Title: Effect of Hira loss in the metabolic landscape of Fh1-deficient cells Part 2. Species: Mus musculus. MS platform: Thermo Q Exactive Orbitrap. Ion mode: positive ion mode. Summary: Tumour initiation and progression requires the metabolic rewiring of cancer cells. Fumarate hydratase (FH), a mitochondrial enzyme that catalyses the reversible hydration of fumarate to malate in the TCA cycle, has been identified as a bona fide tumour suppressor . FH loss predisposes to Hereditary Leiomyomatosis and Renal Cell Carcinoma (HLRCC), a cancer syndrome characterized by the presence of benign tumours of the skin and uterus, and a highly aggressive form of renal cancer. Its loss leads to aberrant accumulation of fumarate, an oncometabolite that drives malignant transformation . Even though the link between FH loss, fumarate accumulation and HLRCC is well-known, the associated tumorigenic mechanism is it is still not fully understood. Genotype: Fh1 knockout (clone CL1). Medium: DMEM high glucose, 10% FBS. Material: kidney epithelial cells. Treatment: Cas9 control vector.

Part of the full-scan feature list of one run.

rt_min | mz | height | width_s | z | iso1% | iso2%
1.59 | 102.055 | 1.9e5 | 21 | - | - | -
1.59 | 156.102 | 1.8e5 | 11 | - | - | -
1.61 | 136.112 | 1.5e6 | 18 | - | - | -
1.61 | 271.074 | 7.6e5 | 8 | - | - | -
1.61 | 184.097 | 5.9e5 | 10 | - | - | -
1.61 | 221.116 | 3.3e5 | 5 | - | - | -
1.61 | 390.223 | 3.3e5 | 8 | - | - | -
1.61 | 217.107 | 3.1e5 | 41 | - | - | -
1.61 | 154.086 | 2.5e5 | 10 | - | - | -
1.61 | 239.106 | 2.0e5 | 13 | - | - | -
1.61 | 174.992 | 2.0e5 | 55 | - | - | -
1.63 | 100.021 | 1.0e6 | 10 | - | - | -
1.63 | 168.123 | 7.6e5 | 16 | - | - | -
1.63 | 494.347 | 4.8e5 | 28 | - | - | -
1.63 | 158.096 | 4.3e5 | 19 | - | - | -
1.63 | 117.070 | 3.5e5 | 15 | - | - | -
1.63 | 453.188 | 3.1e5 | 13 | - | - | -
1.63 | 142.086 | 2.9e5 | 16 | - | - | -
1.63 | 123.040 | 1.9e5 | 23 | - | - | -
1.63 | 107.070 | 1.7e5 | 67 | - | - | -
1.63 | 226.107 | 1.3e5 | 13 | - | - | -
1.65 | 386.378 | 3.2e5 | 10 | - | - | -
1.65 | 160.097 | 2.8e5 | 23 | - | - | -
1.65 | 382.200 | 2.4e5 | 16 | - | - | -
1.65 | 327.174 | 2.4e5 | 13 | - | - | -
1.65 | 127.087 | 1.7e5 | 11 | - | - | -
1.65 | 193.095 | 1.5e5 | 8 | - | - | -
1.67 | 203.103 | 2.7e5 | 13 | - | - | -
1.67 | 282.279 | 2.5e5 | 33 | - | - | -
1.67 | 88.112 | 2.0e5 | 23 | - | - | -
1.67 | 401.195 | 1.8e5 | 15 | - | - | -
1.67 | 164.067 | 1.3e5 | 23 | - | - | -
1.69 | 172.097 | 7.1e5 | 20 | - | - | -
1.69 | 86.060 | 7.0e5 | 28 | - | - | -
1.69 | 100.076 | 5.3e5 | 24 | - | - | -
1.69 | 74.096 | 3.1e5 | 53 | - | - | -
1.69 | 196.064 | 3.1e5 | 11 | - | - | -
1.69 | 146.081 | 2.8e5 | 14 | - | - | -
1.69 | 161.092 | 2.7e5 | 15 | - | - | -
1.69 | 156.081 | 1.8e5 | 11 | - | - | -
1.69 | 212.077 | 1.5e5 | 14 | - | - | -
1.69 | 254.994 | 1.4e5 | 38 | - | - | -
1.71 | 274.274 | 1.4e6 | 29 | 1 | 18 | -
1.71 | 194.117 | 1.3e6 | 25 | - | - | -
1.71 | 311.179 | 1.2e6 | 21 | 1 | 25 | -
1.71 | 300.289 | 1.0e6 | 39 | - | - | -
1.71 | 141.113 | 9.5e5 | 21 | - | - | -
1.71 | 355.063 | 9.0e5 | 11 | - | - | -
1.71 | 214.099 | 7.1e5 | 26 | - | - | -
1.71 | 195.088 | 5.9e5 | 25 | - | - | -
1.71 | 246.243 | 3.3e5 | 30 | - | - | -
1.71 | 146.980 | 2.3e5 | 21 | - | - | -
1.71 | 120.065 | 2.1e5 | 31 | - | - | -
1.71 | 128.071 | 2.1e5 | 18 | - | - | -
1.71 | 116.071 | 1.8e5 | 30 | - | - | -
1.71 | 261.144 | 1.6e5 | 10 | - | - | -
1.71 | 743.577 | 1.6e5 | 24 | - | - | -
1.71 | 116.107 | 1.4e5 | 18 | - | - | -
1.73 | 509.184 | 5.7e5 | 11 | - | - | -
1.73 | 124.076 | 1.7e5 | 13 | - | - | -
1.73 | 288.225 | 1.5e5 | 48 | - | - | -
1.73 | 235.075 | 1.2e5 | 13 | - | - | -
1.76 | 170.092 | 2.2e5 | 10 | - | - | -
1.76 | 193.108 | 2.1e5 | 9 | - | - | -
1.76 | 180.081 | 2.1e5 | 16 | - | - | -
1.76 | 157.097 | 1.9e5 | 24 | - | - | -
1.76 | 172.110 | 1.7e5 | 13 | - | - | -
1.76 | 176.092 | 1.6e5 | 14 | - | - | -
1.78 | 315.159 | 7.7e5 | 20 | - | - | -
1.78 | 218.138 | 4.3e5 | 10 | - | - | -
1.78 | 105.074 | 3.5e5 | 26 | - | - | -
1.78 | 196.080 | 3.5e5 | 29 | - | - | -
1.78 | 171.076 | 3.4e5 | 15 | - | - | -
1.78 | 305.251 | 2.9e5 | 55 | - | - | -
1.78 | 167.093 | 2.4e5 | 10 | - | - | -
1.78 | 186.124 | 2.4e5 | 23 | - | - | -
1.78 | 139.050 | 2.3e5 | 8 | - | - | -
1.78 | 147.076 | 2.1e5 | 10 | - | - | -
1.78 | 132.065 | 1.9e5 | 13 | - | - | -
1.78 | 280.162 | 1.3e5 | 13 | - | - | -
1.80 | 423.183 | 6.2e5 | 23 | 1 | 17 | -
1.80 | 213.094 | 4.8e5 | 25 | - | - | -
1.80 | 210.134 | 3.8e5 | 16 | - | - | -
1.80 | 90.091 | 3.2e5 | 36 | - | - | -
1.80 | 216.066 | 2.7e5 | 31 | - | - | -
1.80 | 103.131 | 1.5e5 | 23 | - | - | -
1.80 | 180.159 | 1.3e5 | 58 | - | - | -
1.82 | 445.165 | 8.2e5 | 26 | 1 | 14 | -
1.82 | 250.051 | 5.4e5 | 36 | - | - | -
1.82 | 262.165 | 3.9e5 | 11 | - | - | -
1.82 | 111.117 | 3.7e5 | 50 | - | - | -
1.82 | 656.252 | 2.4e5 | 28 | - | - | -
1.82 | 754.571 | 1.3e5 | 19 | - | - | -
1.84 | 141.066 | 6.9e5 | 11 | - | - | -
1.84 | 173.128 | 3.9e5 | 13 | - | - | -
1.84 | 241.079 | 2.8e5 | 11 | - | - | -
1.84 | 228.098 | 2.7e5 | 13 | - | - | -
1.84 | 344.034 | 2.2e5 | 58 | - | - | -
1.84 | 212.010 | 1.9e5 | 23 | - | - | -
1.84 | 163.053 | 1.8e5 | 18 | - | - | -
